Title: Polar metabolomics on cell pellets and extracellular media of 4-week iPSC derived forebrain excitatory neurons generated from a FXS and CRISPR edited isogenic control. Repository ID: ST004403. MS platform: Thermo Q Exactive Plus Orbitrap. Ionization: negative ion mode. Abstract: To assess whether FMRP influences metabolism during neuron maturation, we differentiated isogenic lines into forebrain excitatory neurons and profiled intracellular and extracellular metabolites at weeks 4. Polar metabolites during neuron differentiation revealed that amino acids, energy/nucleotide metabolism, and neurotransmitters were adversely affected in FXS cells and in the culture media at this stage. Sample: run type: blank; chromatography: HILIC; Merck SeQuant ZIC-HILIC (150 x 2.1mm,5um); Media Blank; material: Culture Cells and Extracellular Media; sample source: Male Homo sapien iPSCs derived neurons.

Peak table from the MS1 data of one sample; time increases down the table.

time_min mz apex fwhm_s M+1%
5.78 513.147 2.2e5 12 -
5.78 164.065 2.1e5 33 -
5.78 126.055 1.6e5 58 -
5.78 103.039 1.4e5 14 -
5.80 121.028 3.6e5 6 -
5.80 458.201 2.4e5 12 19
5.80 204.079 2.0e5 18 -
5.80 407.173 1.5e5 11 -
5.80 242.115 1.5e5 11 -
5.80 143.082 1.4e5 7 -
5.80 139.061 1.4e5 6 -
5.82 158.060 5.9e5 18 -
5.82 108.044 3.0e5 61 -
5.82 278.125 2.7e5 16 -
5.82 419.043 2.0e5 6 16
5.82 352.065 1.7e5 14 -
5.82 145.059 1.6e5 13 -
5.82 103.029 1.4e5 11 -
5.83 448.180 2.5e5 20 -
5.83 464.167 1.7e5 11 -
5.85 200.057 7.9e5 24 -
5.85 199.073 5.3e5 24 -
5.85 172.051 5.1e5 43 -
5.85 190.062 4.2e5 28 -
5.85 192.077 3.3e5 16 -
5.85 189.041 3.2e5 24 -
5.85 132.039 3.1e5 34 -
5.85 121.059 2.8e5 25 -
5.85 137.054 2.5e5 54 -
5.85 146.024 2.2e5 90 -
5.85 181.051 2.0e5 13 -
5.85 199.098 1.8e5 14 -
5.85 176.093 1.7e5 17 -
5.85 172.039 1.5e5 7 -
5.85 122.054 1.4e5 13 -
5.85 208.062 1.3e5 6 -
5.87 463.164 8.1e5 10 -
5.87 144.045 7.7e5 23 -
5.87 375.135 1.5e5 10 -
5.88 489.035 3.0e5 10 22
5.89 429.155 4.4e5 10 21
5.89 322.069 2.1e5 12 -
5.92 225.064 5.2e5 17 -
5.92 377.048 2.2e5 10 -
5.94 135.030 8.4e5 28 -
5.94 178.061 6.9e5 37 -
5.94 93.044 5.1e5 17 -
5.94 79.029 4.3e5 37 -
5.94 125.071 2.6e5 70 -
5.94 178.073 2.4e5 7 -
5.94 220.084 2.2e5 4 -
5.94 126.019 2.1e5 23 -
5.94 85.003 2.1e5 11 -
5.94 121.003 1.8e5 19 -
5.94 85.039 1.8e5 26 -
5.94 96.032 1.5e5 7 -
5.94 153.077 1.4e5 7 -
5.97 141.066 3.0e5 57 -
5.97 152.082 2.1e5 41 -
5.97 182.056 2.1e5 24 -
5.97 151.070 2.0e5 17 -
5.97 168.077 2.0e5 13 -
5.97 192.088 1.9e5 9 -
5.97 164.057 1.6e5 9 -
5.97 181.072 1.6e5 23 -
5.97 207.052 1.4e5 10 -
5.99 106.980 3.1e5 64 -
5.99 265.057 1.7e5 14 -
5.99 113.023 1.4e5 13 -
6.04 244.084 2.9e5 4 -
6.04 197.058 2.2e5 31 -
6.04 84.044 1.8e5 36 -
6.04 299.066 1.7e5 17 -
6.04 165.066 1.5e5 31 -
6.06 80.964 9.9e5 97 -
6.06 228.089 7.3e5 4 -
6.06 226.073 3.9e5 4 -
6.06 255.100 3.8e5 4 -
6.06 257.116 2.7e5 4 6
6.06 220.084 2.3e5 4 -
6.06 110.071 1.8e5 33 -
6.06 238.085 1.3e5 33 -
6.11 170.996 3.0e5 70 -
6.13 121.028 3.4e5 7 -
6.13 227.105 3.0e5 14 -
6.13 187.073 2.8e5 28 -
6.13 109.003 2.7e5 7 -
6.13 100.998 2.2e5 14 -
6.13 141.020 1.7e5 7 -
6.13 139.014 1.6e5 28 -
6.13 122.054 1.5e5 14 -
6.13 199.081 1.5e5 16 -
6.13 215.105 1.4e5 20 -
6.13 100.984 1.4e5 36 -
6.13 245.079 1.4e5 10 -
6.13 192.088 1.3e5 13 -
6.16 162.959 2.5e5 24 -
6.16 103.029 1.4e5 11 -
6.18 134.046 4.7e5 16 -
6.23 166.053 1.0e6 55 -
6.23 181.051 2.7e5 11 -
6.23 173.957 2.0e5 38 -
6.23 205.109 1.3e5 14 -
6.25 232.925 3.2e5 36 -
6.25 91.039 1.8e5 37 -
6.28 151.025 1.8e5 17 -
6.30 117.019 5.0e5 6 -
6.32 116.074 4.3e5 4 -
6.32 134.972 1.4e5 16 -
6.35 154.946 8.0e5 38 -
6.35 235.121 3.0e5 37 -
6.35 339.200 2.3e5 24 -
6.37 86.023 1.2e6 77 -
6.37 255.133 5.8e5 11 13
6.37 208.934 2.2e5 16 -
6.37 174.030 2.1e5 11 -
6.37 220.084 2.1e5 7 -
6.37 182.056 1.8e5 13 -
6.37 290.037 1.8e5 14 -
6.39 117.068 6.0e5 16 -
6.39 117.020 5.7e5 10 -
6.39 311.169 4.3e5 67 -
6.39 218.068 2.9e5 34 -
6.39 167.057 2.5e5 34 -
6.39 153.066 2.1e5 20 -
6.39 168.077 2.0e5 27 -
6.39 109.003 1.9e5 13 -
6.39 297.153 1.8e5 44 -
6.39 181.051 1.7e5 7 -
6.39 103.039 1.7e5 26 -
6.39 178.073 1.7e5 8 -
6.39 124.014 1.7e5 10 -
6.39 197.057 1.6e5 13 -
6.39 262.029 1.6e5 13 -
6.39 99.055 1.5e5 57 -
6.39 141.020 1.4e5 13 -
6.39 170.072 1.4e5 18 -
6.39 85.003 1.4e5 17 -
6.39 217.109 1.3e5 21 -
6.42 96.976 3.0e5 50 -
6.42 144.066 3.0e5 23 -
6.42 100.998 2.1e5 10 -
6.42 174.954 1.9e5 33 -
6.42 176.065 1.8e5 24 -
6.42 204.052 1.7e5 6 -
6.42 190.081 1.4e5 13 -
6.44 116.110 3.1e5 16 -
6.44 121.087 2.3e5 13 -
6.44 133.065 1.8e5 47 -
6.44 140.071 1.7e5 55 -
6.44 113.023 1.7e5 33 -
6.45 253.117 1.8e5 6 -
6.47 76.969 1.1e6 72 -
6.47 117.077 1.4e5 7 -
6.49 116.064 5.1e5 16 -
6.49 121.029 4.2e5 21 -
6.49 116.078 2.5e5 14 -
6.49 127.014 1.8e5 6 -
6.49 119.048 1.4e5 8 -
6.49 83.032 1.4e5 8 -
6.49 130.091 1.3e5 16 -
6.51 251.101 4.0e5 6 -
6.51 288.022 2.3e5 8 -
6.51 328.102 1.9e5 14 -
6.54 117.019 5.6e5 7 -
6.54 186.041 2.2e5 18 -
6.54 214.109 2.2e5 20 -
6.54 152.001 2.1e5 23 -
6.54 164.065 2.0e5 44 -
6.54 176.065 2.0e5 6 -
6.54 123.038 2.0e5 20 -
6.54 194.056 2.0e5 13 -
6.54 124.059 2.0e5 17 -
6.54 188.082 1.9e5 7 -
6.54 217.084 1.8e5 10 -
6.54 107.060 1.7e5 18 -
6.54 92.013 1.5e5 7 -
6.54 172.046 1.4e5 14 -
6.54 248.115 1.4e5 4 -
6.56 220.101 9.4e5 58 -
6.56 114.049 5.2e5 10 -
6.56 169.097 3.7e5 35 -
6.56 154.048 2.1e5 11 -
6.58 128.009 8.3e5 8 -
6.58 132.029 2.0e5 18 -
6.58 253.121 1.5e5 7 -
6.58 215.105 1.4e5 6 -
6.58 134.054 1.3e5 11 -
6.61 114.058 9.8e5 6 -
6.61 293.176 8.6e5 20 19
6.61 114.063 6.9e5 6 -
6.61 114.060 5.4e5 6 -
6.61 307.123 5.2e5 11 -
6.61 168.033 4.4e5 11 -
6.61 95.979 4.3e5 61 -
6.61 116.078 1.7e5 10 -
6.61 301.077 2.5e5 8 -
6.63 105.018 4.6e5 11 -
6.63 242.041 1.7e5 7 -
6.63 185.154 1.6e5 7 -
